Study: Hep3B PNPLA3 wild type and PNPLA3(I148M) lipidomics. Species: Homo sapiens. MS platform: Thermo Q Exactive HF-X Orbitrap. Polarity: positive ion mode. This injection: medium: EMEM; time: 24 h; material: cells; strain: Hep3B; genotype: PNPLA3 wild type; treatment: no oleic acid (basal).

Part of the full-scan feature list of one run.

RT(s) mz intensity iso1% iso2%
1182 1571.4117 4.2e7 122 65
1182 577.5185 1.8e7 41 9
1182 547.4715 1.5e7 36 -
1182 850.7468 1.2e7 55 17
1183 495.4402 4.6e7 35 6
1183 1545.3964 2.8e7 113 61
1183 799.6777 2.3e7 56 15
1183 1519.3805 9.7e6 102 62
1183 882.7539 9.0e6 47 -
1183 1576.3644 7.4e6 115 79
1184 768.7070 4.8e8 53 15
1184 551.5031 2.0e7 31 -
1184 773.6624 1.4e7 46 19
1186 922.7850 4.8e7 69 26
1186 1649.4584 7.2e6 112 66
1187 846.7540 3.6e8 61 20
1187 896.7695 1.5e8 67 -
1188 851.7093 1.5e7 - -
1189 870.7540 1.7e8 63 -
1189 875.7095 9.8e6 48 -
1190 998.8163 1.2e7 70 28
1193 782.7226 2.6e7 56 18
1193 852.7129 8.5e6 - -
1194 884.7693 2.3e7 63 -
1194 858.7541 1.1e7 59 -
1195 877.7248 1.1e7 63 21
1196 872.7693 2.0e8 63 21
1196 948.8006 6.4e7 72 31
1196 910.7848 1.5e7 65 -
1196 1423.0362 8.9e6 80 40
1197 862.7756 2.2e7 23 22
1197 839.7094 1.2e7 55 16
1198 834.7537 3.0e8 59 19
1198 922.7849 3.0e8 68 -
1198 535.4714 1.1e7 34 -
1198 927.7406 8.5e6 81 -
1199 808.7381 3.1e8 57 17
1199 813.6933 1.2e7 50 22
1200 563.5028 1.3e7 34 8
1200 523.4716 8.3e6 38 -
1201 896.7692 3.7e8 64 -
1201 782.7223 1.1e8 52 15
1201 901.7245 1.4e7 56 -
1201 974.8160 1.8e7 70 -
1202 886.7847 3.2e7 69 26
1202 1000.8318 8.0e6 73 29
1203 860.7693 9.8e7 65 -
1205 950.8160 5.5e7 72 30
1207 929.7558 1.3e7 64 24
1208 912.7998 7.9e6 83 31
1208 898.7851 4.2e8 66 22
1208 924.8006 2.2e8 70 26
1208 903.7406 2.0e7 66 20
1208 954.8096 7.7e6 53 18
1209 976.8314 1.4e7 79 32
1210 872.7693 2.7e8 59 -
1210 879.7388 8.8e6 73 -
1210 1755.5357 6.8e6 114 68
1211 874.7842 5.3e8 60 20
1211 603.5339 1.9e7 46 -
1211 1729.5217 8.6e6 132 -
1212 829.7975 4.7e8 57 17
1212 828.7907 2.9e7 - -
1212 570.5465 2.7e7 32 10
1212 1705.5198 2.6e7 115 70
1212 1686.5547 1.0e7 136 -
1212 1641.5672 8.0e6 91 -
1213 1660.5366 3.6e7 109 58
1213 1634.5214 2.9e7 109 56
1214 848.7694 1.6e9 59 18
1214 577.5185 7.6e7 37 9
1214 1679.5057 6.7e7 119 78
1215 1653.4902 1.3e8 106 70
1215 822.6808 6.9e6 - -
1215 1627.4748 1.3e8 115 71
1216 822.7539 2.0e9 56 18
1216 549.4872 1.3e8 33 -
1216 523.4716 1.3e8 33 7
1216 1601.4591 9.7e7 121 63
1216 827.7095 1.6e7 62 44
1216 878.7820 7.8e6 - -
1217 796.7383 1.0e9 56 16
1217 551.5030 8.9e7 43 9
1217 1575.4437 3.9e7 115 73
1217 801.6940 1.0e7 52 17
1218 950.8158 2.4e7 66 -
1219 601.5183 1.3e7 52 -
1220 874.7850 7.2e8 63 21
1220 924.8004 6.8e7 61 -
1220 1707.5278 1.5e7 - -
1220 879.7405 1.2e7 56 24
1220 1731.5360 8.4e6 139 92
1221 575.5028 5.0e7 40 -
1222 853.7249 2.4e7 62 15
1222 938.8158 1.7e7 71 30
1222 904.7948 9.7e6 49 27
1222 869.6987 6.8e6 58 22
1223 898.7849 5.0e7 64 -
1224 900.8007 2.9e8 66 22
1224 810.7540 8.0e7 55 15
1224 912.8005 1.8e7 69 -
1224 905.7559 1.1e7 53 -
1227 888.8008 2.0e8 65 24
1227 702.6215 1.9e7 - -
1227 886.7848 1.4e7 60 -
1227 1734.5551 7.4e6 51 -
1228 867.7403 2.0e7 60 17
1229 862.7853 8.6e8 61 20
1229 589.5185 1.9e7 37 -
1229 1707.5372 1.8e7 111 71
1229 918.8102 9.0e6 75 27
1230 563.5028 4.8e7 42 -
1230 1681.5219 3.0e7 115 70
1231 836.7697 9.6e8 57 18
1231 1655.5061 3.4e7 109 65
1231 950.8163 3.2e7 63 -
1232 841.7248 2.3e7 64 23
1232 1629.4903 1.7e7 120 81
1232 892.7946 1.1e7 61 22
1232 810.7541 3.6e8 57 17
1232 924.8008 8.8e7 66 -
1232 537.4873 2.5e7 35 9
1233 815.7091 1.3e7 59 14
1233 565.5184 6.8e6 36 -
1234 978.8476 8.5e7 77 31
1236 952.8322 4.3e8 68 25
1236 957.7870 1.9e7 67 23
1238 926.8165 4.5e8 67 23
1238 931.7718 1.8e7 65 24
1239 369.3511 5.6e7 30 -
1239 714.6176 4.7e7 57 18
1239 914.8165 2.3e7 66 29
1239 1411.2005 1.2e7 104 61
1240 824.7690 4.2e7 62 -
1240 907.7712 1.5e7 63 30
1240 902.8161 8.1e8 66 22
1241 603.5339 6.3e7 43 10
1241 1761.5833 5.5e7 120 82
1241 900.8006 4.8e7 72 -
1241 881.7558 2.3e7 68 25
1241 932.8250 9.1e6 60 -
1241 1741.5227 8.5e6 - -
1242 876.8007 2.1e9 62 21
1242 1735.5684 1.7e8 120 74
1243 1715.5097 7.4e6 66 -
1244 577.5184 2.0e8 40 9
1244 1709.5529 1.9e8 118 75
1245 850.7851 2.4e9 59 18
1245 1683.5373 2.5e8 120 70
1245 855.7403 1.4e7 65 26
1246 843.5706 7.3e6 - -
1247 551.5028 2.6e8 36 8
1247 1657.5215 2.0e8 115 67
1247 817.8836 7.8e6 - -
1248 824.7696 1.9e9 56 17
1248 1631.5060 1.6e8 113 63
1248 549.4872 9.4e6 38 -
1248 1663.4788 7.6e6 60 -
1249 829.7248 2.4e7 48 -
1249 579.5343 2.2e7 32 10
1249 880.7948 1.2e7 58 -
1249 523.4716 1.1e7 - -
1249 1636.4539 7.6e6 129 78
1250 902.8163 2.1e8 64 22
1250 952.8318 1.2e7 58 -
1251 575.5026 7.7e6 30 -
1252 881.7562 1.4e7 54 23
1253 940.8313 1.3e7 59 -
1253 926.8159 9.0e6 70 -
1255 838.7851 1.3e8 59 18
1255 916.8320 9.1e7 73 26
1255 954.8476 7.0e7 70 24
1255 369.3512 1.6e7 28 -
1255 928.8318 1.1e8 67 25
1257 890.8165 5.7e8 64 21
1257 895.7719 1.8e7 64 27
1257 946.8410 7.7e6 66 22
1257 1763.5991 7.5e6 104 69
1257 617.5498 7.3e6 45 -
1258 591.5341 3.0e7 44 9
1258 702.6218 1.9e7 - -
1258 1737.5844 1.4e7 120 84
1259 864.8008 1.1e9 60 19
1259 869.7560 3.5e7 60 20
1259 1711.5687 2.5e7 117 72
1259 920.8258 1.4e7 56 23
1259 885.7303 7.4e6 84 41
1260 1006.8785 1.1e7 72 39
1261 1685.5527 1.7e7 121 63
1262 838.7852 4.9e8 58 18
1262 565.5184 2.9e7 40 8
1262 1659.5365 1.0e7 118 65
1262 894.8101 9.5e6 63 23
1263 843.7404 2.2e7 59 19
1263 952.8322 8.7e6 69 -
1264 980.8633 7.3e7 72 27
1264 942.8477 9.6e6 72 30
1265 369.3512 9.5e6 26 -
1265 959.8030 7.6e6 69 29
1266 954.8477 1.3e8 70 26
1266 701.6188 4.0e7 - -
1267 930.8475 3.9e8 66 25
1267 935.8027 1.6e7 61 28
1267 986.8730 6.9e6 61 23
1268 631.5650 1.7e7 50 13
1268 1817.6475 1.3e7 130 89
1269 909.7875 3.3e7 61 22
1269 960.8572 1.4e7 63 26
1269 925.7621 9.4e6 56 27
1270 904.8321 1.4e9 65 22
1270 1791.6316 4.8e7 124 87
1271 928.8315 2.0e7 88 -
1271 603.5344 1.4e7 38 -
1272 605.5497 7.4e7 40 8
1272 1765.6160 6.5e7 138 90
1272 1739.6000 1.3e8 124 76
1272 883.7714 2.7e7 68 21
1272 934.8443 9.4e6 70 36
1272 1744.5473 7.3e6 132 89
1273 878.8165 2.2e9 62 20
1273 577.5185 6.0e7 40 -
1275 1713.5847 9.5e7 121 74
1276 852.8009 1.9e9 59 18
1276 579.5341 1.2e8 37 8
1276 1687.5686 9.8e7 115 69
1276 551.5028 6.6e7 36 7
1277 857.7560 3.1e7 58 19
1277 908.8251 1.2e7 59 18
1277 1692.5180 7.0e6 107 67
1278 873.7300 8.6e6 46 23
1279 666.6186 1.8e7 53 19
1279 1263.1706 1.1e7 91 43
1279 369.3512 1.6e8 30 4
1279 1211.1395 2.0e7 85 41
1279 983.8773 1.8e7 - -
1279 1807.6937 9.0e6 150 104
1280 944.8634 2.2e7 71 29
1280 982.8786 1.6e7 - -
1280 692.6335 1.3e7 49 15
1283 918.8479 1.4e8 68 23
1283 956.8634 2.8e7 74 25
1283 718.6483 1.0e7 52 13
1283 923.8031 8.4e6 65 20
1286 892.8323 3.0e8 64 20
1286 897.7873 1.9e7 61 23
1286 948.8575 7.4e6 68 27
1286 745.6558 6.9e6 - -
1288 1008.8945 9.4e6 72 -
1288 866.8167 2.0e8 60 20
1288 871.7719 1.4e7 59 19
1291 1381.2503 8.9e6 105 58
1292 744.6649 1.7e8 58 16
1292 369.3513 1.4e8 31 4
1292 1471.2961 3.1e7 113 60
1292 749.6202 8.1e6 58 17
1293 958.8792 1.1e8 74 26
1293 685.6238 1.8e7 - -
1295 932.8637 4.4e8 66 23
1295 937.8191 1.8e7 69 24
1295 988.8890 7.5e6 54 22
1296 686.6271 8.8e6 - -
1297 984.8869 1.3e7 75 30
1297 1821.6779 7.9e6 137 87
1298 906.8479 8.1e8 66 22
1298 911.8028 3.2e7 75 23
1298 1795.6625 1.8e7 125 78
1298 962.8728 1.5e7 59 23
1298 605.5496 1.4e7 41 -
1298 633.5810 1.2e7 43 12
1298 927.7765 8.6e6 67 26
1299 681.6502 1.4e7 - -
1300 1769.6461 1.7e7 147 73
1301 885.7874 2.7e7 62 24
1301 579.5341 2.5e7 42 9
1301 607.5654 2.0e7 41 10
1301 1743.6310 1.8e7 115 78
1301 936.8572 1.2e7 63 -
1302 880.8323 7.4e8 60 20
1303 1538.4768 9.2e6 127 63
1303 1990.9685 1.1e7 127 95
1304 1333.3212 1.6e8 91 48
1304 675.6772 7.7e7 50 13
1304 1983.9238 2.4e7 127 90
1304 1332.3153 1.8e7 - -
1304 1026.9947 1.3e7 82 32
1305 1326.2776 1.8e8 99 50
1306 369.3512 8.5e8 31 5
1306 1976.8806 2.4e7 156 -
1306 1325.2716 1.2e7 - -
1306 243.2106 9.7e6 17 -
1306 257.2261 8.4e6 26 -
1306 259.2418 7.2e6 16 -
1306 287.2731 7.2e6 23 -
1307 1319.2342 1.7e8 101 50
1307 668.6336 9.4e7 51 13
1307 1969.8346 1.9e7 157 -
1307 1019.9510 1.6e7 73 30
1308 946.8790 2.3e7 72 26
1310 920.8634 4.0e7 62 21
1311 1293.2183 3.3e7 94 50
1311 1917.8033 1.0e7 130 101
1311 720.6649 8.0e6 57 15
1311 1300.2613 6.9e6 89 37
1312 745.6562 7.9e6 - -
1312 1897.7428 7.2e6 72 34
1313 1267.2026 1.6e8 94 46
1313 1891.7877 8.3e7 143 102
1313 642.6178 2.9e7 50 10
1313 1250.1758 2.0e7 94 49
1313 383.3668 1.3e7 34 5
1313 1307.2334 8.4e6 86 50
1314 746.6814 5.7e7 55 17
1314 894.8477 2.1e7 63 19
1314 1371.2653 1.1e7 106 59
1317 986.9105 8.9e7 76 31
1318 960.8951 3.3e8 69 25
1318 965.8503 1.6e7 69 24
1318 1016.9202 7.1e6 62 22
1321 934.8794 2.5e8 66 23
1321 939.8347 1.3e7 63 22
1321 1012.9248 7.7e6 78 -
1321 682.6535 7.6e6 33 -
1322 772.6959 2.4e7 62 18
1326 908.8638 1.7e8 62 21
1326 913.8191 9.8e6 65 21
1327 1000.9271 1.2e7 69 34
1329 974.9109 4.0e7 68 25
1336 369.3515 7.9e7 31 4
1336 1375.2974 3.1e7 101 56
1336 948.8955 2.8e7 67 24
1336 696.6654 1.6e7 51 14
1339 1014.9419 3.9e7 78 32
1339 922.8792 1.6e7 65 23
1341 988.9263 1.5e8 71 26
1341 993.8817 9.2e6 66 22
1342 774.7115 9.7e6 63 20
1344 369.3512 1.4e8 30 4
1344 1323.2651 4.9e7 98 52
1344 1975.8819 1.3e7 152 -
1344 670.6495 8.0e6 48 14
1348 962.9107 2.4e8 70 25
1348 967.8666 1.5e7 68 24
1351 936.8952 1.6e8 65 23
1351 941.8504 1.1e7 63 24
1352 1002.9426 7.9e6 80 32
1362 976.9269 2.3e7 69 25
1365 950.9110 1.5e7 70 24
1367 369.3515 2.1e7 30 4
1367 1431.3593 8.0e6 109 60
1373 1016.9580 2.3e7 78 34
1375 990.9424 9.6e7 70 27
1376 995.8976 6.8e6 71 27
1378 369.3514 7.6e6 31 4
1379 964.9267 7.7e7 68 25
1402 369.3514 3.8e7 30 5
1402 1487.4221 2.1e7 118 65
1402 752.7276 1.1e7 54 15
1405 1018.9735 9.4e6 79 28
1411 992.9578 1.3e7 71 27
1441 369.3514 9.4e6 32 5
1462 369.3514 8.4e6 31 4
